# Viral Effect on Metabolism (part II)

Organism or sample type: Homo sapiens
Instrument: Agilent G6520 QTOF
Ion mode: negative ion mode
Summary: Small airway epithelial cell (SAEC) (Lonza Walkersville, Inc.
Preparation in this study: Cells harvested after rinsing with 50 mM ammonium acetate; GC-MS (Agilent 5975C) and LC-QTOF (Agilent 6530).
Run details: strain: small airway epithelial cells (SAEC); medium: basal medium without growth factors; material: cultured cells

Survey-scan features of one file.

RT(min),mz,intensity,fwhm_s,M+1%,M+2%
27.09,248.974,8.0e4,28,-,-
27.12,321.210,6.7e3,8,24,14
27.12,174.060,4.3e3,171,-,-
27.15,253.021,1.2e4,190,21,-
27.15,196.996,4.1e3,132,-,-
27.22,175.044,2.0e5,468,-,-
27.37,177.043,1.0e4,468,11,-
27.45,982.992,1.0e5,4,20,-
27.45,119.036,9.9e4,5,-,-
27.45,966.998,6.6e4,4,19,-
27.45,805.986,5.3e4,4,17,2
27.45,966.001,3.9e4,4,-,-
27.45,1033.987,2.5e4,4,25,-
27.45,1176.236,2.3e4,4,39,-
27.45,996.011,2.2e4,4,22,-
27.45,955.970,1.9e4,4,22,36
27.45,1040.037,1.8e4,4,27,-
27.45,253.217,6.7e3,4,-,-
27.45,284.268,5.9e3,8,-,-
27.45,940.001,4.8e3,4,-,-
27.55,176.045,2.4e4,469,-,-
29.07,249.025,6.5e3,100,-,-
29.42,325.020,5.0e3,428,-,-
29.92,249.028,6.4e3,9,16,-
30.10,253.072,5.4e3,470,-,-
30.40,249.026,7.0e3,79,-,-
30.57,249.024,7.0e3,12,-,-
31.34,249.027,7.5e3,134,-,-
31.64,209.069,5.3e3,467,13,-
31.82,157.124,4.0e3,434,-,-
31.84,59.015,6.0e3,452,-,-
32.94,207.070,8.9e4,463,-,-
32.99,982.993,8.5e4,4,20,3
32.99,966.996,6.0e4,136,22,3
32.99,255.233,5.7e4,239,17,2
32.99,283.264,3.6e4,225,-,-
32.99,1033.987,2.2e4,4,24,-
32.99,996.011,1.8e4,4,20,-
32.99,1040.039,1.6e4,4,27,5
32.99,1176.236,1.5e4,4,36,-
32.99,955.972,1.4e4,4,20,36
32.99,120.037,6.0e3,293,-,-
32.99,940.002,5.7e3,5,21,-
32.99,253.217,5.1e3,6,-,-
32.99,241.217,4.1e3,33,-,-
33.00,249.027,7.4e3,33,-,-
33.30,247.050,1.3e4,411,-,-
33.72,193.054,1.0e4,435,-,-
33.75,208.072,1.3e4,459,-,-
33.87,233.046,1.3e4,380,-,-
34.14,249.027,7.6e3,15,-,-
34.22,207.082,1.0e5,6,13,6
34.22,248.986,1.5e4,6,-,-
34.22,233.059,1.2e4,6,-,-
34.22,249.040,7.8e3,6,-,-
34.22,253.033,4.5e3,6,21,-
34.24,285.114,1.8e4,6,18,-
34.25,177.053,8.5e3,6,11,-
